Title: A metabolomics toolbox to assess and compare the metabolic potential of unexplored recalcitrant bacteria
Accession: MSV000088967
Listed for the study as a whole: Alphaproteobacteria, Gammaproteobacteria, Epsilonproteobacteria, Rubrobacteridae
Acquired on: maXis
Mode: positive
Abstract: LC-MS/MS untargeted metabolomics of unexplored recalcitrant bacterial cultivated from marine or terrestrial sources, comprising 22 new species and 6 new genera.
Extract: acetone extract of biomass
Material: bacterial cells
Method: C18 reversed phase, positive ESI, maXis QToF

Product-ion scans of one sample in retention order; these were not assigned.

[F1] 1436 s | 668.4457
634.431 [6] 634.933 [7] 635.435 [3] 668.445 [100]

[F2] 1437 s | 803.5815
70.065 [2] 745.642 [4] 746.648 [3] 803.583 [100]

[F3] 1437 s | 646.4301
265.962 [2] 643.941 [3] 644.443 [3] 646.432 [100]

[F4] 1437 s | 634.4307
90.976 [5] 226.951 [14] 632.445 [4] 634.432 [100]

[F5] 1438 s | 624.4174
622.419 [2] 622.913 [2] 624.418 [100]

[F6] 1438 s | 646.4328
643.939 [4] 644.438 [2] 646.433 [100]

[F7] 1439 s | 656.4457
624.419 [4] 624.922 [2] 656.444 [100]

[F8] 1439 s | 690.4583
624.420 [4] 656.443 [12] 656.947 [10] 657.447 [5] 690.458 [100]

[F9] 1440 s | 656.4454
624.418 [3] 654.428 [3] 654.459 [2] 654.931 [1] 656.445 [100]

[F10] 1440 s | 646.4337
643.940 [4] 644.442 [3] 646.432 [100]

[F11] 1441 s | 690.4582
656.446 [9] 656.948 [9] 657.449 [3] 690.460 [100]

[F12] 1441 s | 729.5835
137.068 [26] 613.516 [9] 614.519 [5] 727.594 [100] 729.585 [75]

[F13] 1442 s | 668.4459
665.953 [4] 666.453 [3] 668.446 [100]

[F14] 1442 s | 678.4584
70.065 [9] 115.086 [8] 116.070 [3] 405.346 [4] 646.431 [6] 646.935 [7] 647.437 [3] 676.438 [5] 676.941 [3] 678.458 [100]

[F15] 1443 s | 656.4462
624.422 [3] 654.432 [6] 654.460 [6] 654.935 [6] 656.445 [100]

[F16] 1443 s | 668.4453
665.953 [3] 666.451 [2] 668.445 [100]

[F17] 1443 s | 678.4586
70.065 [5] 115.086 [4] 116.070 [2] 405.347 [3] 646.431 [6] 646.934 [5] 647.434 [2] 676.437 [3] 676.938 [3] 678.457 [100]

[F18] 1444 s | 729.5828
137.068 [27] 613.516 [6] 614.519 [3] 727.593 [79] 729.583 [100]

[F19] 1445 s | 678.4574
70.065 [4] 115.086 [4] 405.347 [2] 646.433 [4] 646.935 [2] 647.435 [1] 676.438 [3] 676.940 [3] 678.458 [100]

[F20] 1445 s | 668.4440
665.952 [5] 666.455 [3] 668.445 [100]

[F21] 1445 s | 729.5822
137.068 [28] 613.516 [6] 614.516 [3] 686.436 [8] 727.594 [75] 729.583 [100]

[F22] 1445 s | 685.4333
685.433 [100]

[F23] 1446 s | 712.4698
265.961 [6] 678.457 [18] 678.961 [15] 679.460 [6] 712.472 [100]

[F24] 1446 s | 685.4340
683.479 [2] 685.434 [100]

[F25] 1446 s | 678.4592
70.065 [6] 115.087 [3] 116.070 [2] 405.348 [2] 423.358 [2] 646.433 [4] 676.440 [3] 676.943 [5] 678.459 [100]

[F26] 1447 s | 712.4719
678.458 [16] 678.957 [9] 679.461 [4] 712.472 [100]

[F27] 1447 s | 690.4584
688.451 [3] 690.458 [100]

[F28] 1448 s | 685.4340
683.481 [1] 685.434 [100]

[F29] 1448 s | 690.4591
309.277 [2] 687.968 [4] 688.446 [5] 690.458 [100]

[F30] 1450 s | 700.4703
90.977 [4] 226.950 [3] 362.925 [3] 668.444 [4] 668.942 [5] 698.451 [5] 698.952 [3] 700.470 [100]

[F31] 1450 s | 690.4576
687.964 [6] 688.442 [3] 688.469 [3] 690.458 [100]

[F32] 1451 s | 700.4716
226.952 [4] 362.925 [3] 668.444 [4] 668.948 [2] 669.449 [2] 698.453 [4] 698.950 [3] 700.471 [100]

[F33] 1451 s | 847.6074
265.962 [3] 847.609 [100]

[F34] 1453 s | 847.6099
265.961 [5] 847.609 [100]

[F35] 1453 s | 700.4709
90.977 [4] 226.952 [8] 362.927 [5] 668.445 [3] 698.452 [5] 698.950 [4] 700.472 [100]

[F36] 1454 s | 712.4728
265.963 [5] 709.982 [3] 712.472 [100]

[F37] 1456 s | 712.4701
265.962 [3] 709.979 [5] 710.481 [2] 712.471 [100]

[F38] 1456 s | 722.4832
70.065 [4] 690.459 [7] 690.959 [6] 720.463 [8] 720.632 [7] 720.963 [8] 722.484 [100]

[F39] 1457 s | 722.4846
70.065 [3] 115.086 [3] 690.460 [3] 720.463 [7] 720.632 [4] 720.963 [5] 722.485 [100]

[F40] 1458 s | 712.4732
265.962 [4] 709.979 [8] 710.485 [4] 712.472 [100]

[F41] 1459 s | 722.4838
70.065 [4] 690.962 [3] 720.468 [5] 720.630 [5] 720.965 [4] 722.484 [100]

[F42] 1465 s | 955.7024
749.576 [7] 750.581 [4] 891.635 [3] 955.704 [100]

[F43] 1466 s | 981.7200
981.719 [100]

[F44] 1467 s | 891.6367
718.468 [3] 891.637 [100]

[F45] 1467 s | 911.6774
911.678 [100]

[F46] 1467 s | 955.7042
749.578 [9] 891.637 [4] 955.703 [100]

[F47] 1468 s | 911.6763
911.676 [100]

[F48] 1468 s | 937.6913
937.693 [100]

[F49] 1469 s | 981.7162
981.718 [100]

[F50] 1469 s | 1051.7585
769.502 [2] 1051.758 [100]

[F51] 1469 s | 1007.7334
1007.732 [100]

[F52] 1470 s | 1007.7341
1007.733 [100]

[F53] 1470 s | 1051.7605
769.505 [2] 1051.760 [100]

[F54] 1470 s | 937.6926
937.692 [100]

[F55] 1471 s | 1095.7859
815.544 [4] 1095.784 [100]

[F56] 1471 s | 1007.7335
727.499 [1] 1007.735 [100]

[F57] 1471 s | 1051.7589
769.506 [1] 771.518 [1] 1051.761 [100]

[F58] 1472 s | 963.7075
749.577 [1] 963.708 [100]

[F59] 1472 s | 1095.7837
815.546 [2] 1095.787 [100]

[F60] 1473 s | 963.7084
749.576 [1] 963.708 [100]
